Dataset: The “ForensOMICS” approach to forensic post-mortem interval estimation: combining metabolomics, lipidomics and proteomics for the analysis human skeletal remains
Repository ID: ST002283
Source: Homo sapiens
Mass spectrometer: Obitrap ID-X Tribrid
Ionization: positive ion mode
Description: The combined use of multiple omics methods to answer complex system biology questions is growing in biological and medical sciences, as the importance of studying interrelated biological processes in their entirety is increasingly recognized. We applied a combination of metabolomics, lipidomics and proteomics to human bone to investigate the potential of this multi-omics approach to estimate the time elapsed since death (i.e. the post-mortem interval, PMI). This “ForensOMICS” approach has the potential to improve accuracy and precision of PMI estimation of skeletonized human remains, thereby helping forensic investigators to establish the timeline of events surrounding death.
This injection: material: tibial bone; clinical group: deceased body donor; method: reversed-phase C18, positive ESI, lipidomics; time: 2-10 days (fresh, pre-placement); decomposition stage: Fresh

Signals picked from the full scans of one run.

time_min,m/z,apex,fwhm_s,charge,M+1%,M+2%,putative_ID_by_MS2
10.83,962.8397,2.3e7,14,1,63,23,
10.83,939.7640,1.0e7,14,1,59,18,
10.83,942.8137,9.7e6,17,1,71,-,
10.83,897.7542,9.1e6,25,1,61,23,
10.83,866.7803,6.6e6,21,1,50,-,
10.90,893.8012,2.4e7,17,1,38,-,
10.90,921.8314,1.2e7,9,1,23,-,
10.90,857.7608,4.5e6,14,1,59,19,
10.93,923.7678,6.5e6,9,1,68,24,
10.94,918.8131,5.1e7,10,1,62,-,
10.94,892.7974,4.5e7,17,-,-,-,
10.94,946.8439,1.7e7,10,1,65,19,
10.94,712.6467,5.0e6,6,1,57,13,
10.99,890.7824,2.9e7,13,1,59,-,C55H100O7 [M+NH4]+
10.99,738.6626,2.0e7,5,1,51,17,
10.99,868.7613,1.3e7,4,1,59,24,
10.99,894.7770,8.7e6,3,1,60,-,
10.99,896.7909,8.3e6,4,1,48,12,
10.99,922.8095,5.6e6,4,1,57,20,
11.00,764.6781,2.8e7,7,1,61,-,
11.00,792.7071,1.0e7,9,1,50,14,
11.06,790.6940,1.9e7,9,1,59,-,TG 46:3; C49H88O6 [M+NH4]+
11.06,864.7666,1.6e7,7,1,59,-,
11.06,818.7231,8.3e6,10,1,53,14,
11.11,944.8294,1.2e7,19,1,69,-,C59H110NO7+
11.11,895.7377,5.3e6,16,1,63,-,
11.12,816.7097,1.7e7,8,1,58,-,
11.12,844.7394,7.1e6,9,1,65,19,
11.12,921.7536,4.4e6,20,1,63,-,
11.16,936.8244,1.3e7,11,-,-,-,
11.16,964.8552,6.1e6,10,1,64,23,
11.16,938.8342,4.2e6,11,1,37,10,
11.21,842.7248,8.8e6,9,1,58,-,TG 50:5; C53H92O6 [M+NH4]+
11.21,937.8279,8.3e6,10,-,-,-,
11.21,868.7404,4.3e6,8,1,62,-,TG 52:6; C55H94O6 [M+NH4]+
11.28,535.4019,4.4e6,61,2,48,-,
11.29,894.7563,4.5e6,4,1,61,-,
11.44,740.6788,1.2e7,5,1,46,14,
11.44,795.7269,1.1e7,6,1,33,5,
11.44,768.7037,1.0e7,5,1,36,9,
11.44,771.6495,5.1e6,5,1,50,16,
11.47,766.6941,4.4e7,6,1,53,-,TG 44:1; C47H88O6 [M+NH4]+
11.47,797.6650,7.2e6,8,1,55,16,
11.48,792.7097,7.9e7,7,-,-,-,
11.48,794.7210,2.4e7,7,-,-,-,
11.48,920.8276,1.5e7,7,1,54,20,
11.48,821.7427,1.4e7,8,1,28,6,
11.48,894.8070,6.1e6,6,1,31,-,
11.49,947.8488,5.6e6,7,-,-,-,
11.49,897.7539,4.3e6,7,1,62,-,
11.52,818.7252,1.2e8,6,1,56,28,
11.52,793.7131,4.4e7,7,-,-,-,
11.52,892.7983,2.7e7,6,1,60,-,C55H106NO7+
11.52,918.8140,2.0e7,6,1,65,-,C57H104O7 [M+NH4]+
11.52,823.6804,8.2e6,8,1,60,21,
11.52,946.8451,7.7e6,7,-,-,-,
11.52,846.7533,3.4e7,9,1,50,16,
11.58,849.6955,6.5e6,10,1,61,21,C53H94NaO6+
11.58,844.7405,6.7e7,10,1,61,-,TG 50:4; C53H94O6 [M+NH4]+
11.58,872.7686,2.9e7,9,1,49,15,
11.66,870.7561,5.1e7,9,1,63,-,TG 52:5; C55H96O6 [M+NH4]+
11.66,766.6943,6.8e6,2,1,54,-,
11.66,892.7984,6.3e6,2,1,66,19,
11.66,1036.7745,4.3e6,3,-,-,-,
11.67,896.7720,3.7e7,6,1,64,-,TG 54:6; C57H98O6 [M+NH4]+
11.67,898.7852,2.3e7,9,1,58,-,
11.67,875.7113,6.2e6,10,1,54,-,C55H96NaO6+
11.68,924.8021,1.2e7,6,1,73,24,
11.72,806.7251,8.4e6,7,1,54,-,TG 47:2; C50H92O6 [M+NH4]+
11.76,832.7407,9.3e6,7,1,64,-,TG 49:3; C52H94O6 [M+NH4]+
11.77,860.7697,4.5e6,7,1,50,18,
11.81,858.7560,8.6e6,7,1,55,-,TG 51:4; C54H96O6 [M+NH4]+
11.90,922.7875,8.5e6,6,1,76,-,TG 56:7; C59H100O6 [M+NH4]+
11.94,794.7252,1.2e8,5,1,55,18,
11.94,823.7551,1.9e7,6,1,22,-,
11.94,768.7094,1.4e7,4,1,51,18,
11.94,825.6959,1.3e7,6,1,59,21,C51H94O6 [M+Na]+
11.94,799.6804,6.4e6,5,1,53,-,
11.97,846.7563,3.9e8,7,1,59,26,TG 50:3; C53H96O6 [M+NH4]+
11.97,820.7407,3.0e8,5,1,57,20,TG 48:2; C51H94O6 [M+NH4]+
11.97,875.7875,3.2e7,8,1,33,7,
11.97,851.7113,1.2e7,9,-,-,-,C53H96O6 [M+Na]+
12.00,852.7146,7.8e6,7,-,-,-,
12.05,872.7718,3.9e8,7,1,62,24,
12.05,898.7874,1.9e8,6,1,66,-,TG 54:5; C57H100O6 [M+NH4]+
12.05,877.7269,1.3e7,8,1,61,20,
12.10,926.8184,2.7e7,8,1,65,22,
12.10,903.7428,8.6e6,8,1,62,-,C57H100O6 [M+Na]+
12.18,834.7564,3.4e7,6,1,59,27,TG 49:2; C52H96O6 [M+NH4]+
12.18,808.7407,1.4e7,4,1,58,19,
12.18,839.7113,4.3e6,6,1,55,21,C52H96O6 [M+Na]+
12.19,862.7831,1.4e7,7,1,52,16,
12.23,860.7716,3.9e7,6,1,58,-,TG 51:3; C54H98O6 [M+NH4]+
12.23,865.7270,5.1e6,8,1,58,22,C54H98O6 [M+Na]+
12.26,527.4044,4.7e6,20,-,-,-,
12.27,886.7873,2.0e7,5,1,58,-,TG 53:4; C56H100O6 [M+NH4]+
12.27,888.8011,1.4e7,8,1,52,-,TG 53:3; C56H102O6 [M+NH4]+
12.27,914.8185,5.5e6,6,1,63,27,
12.27,952.8321,4.4e6,7,1,67,-,
12.29,907.7810,1.4e7,3,1,79,-,
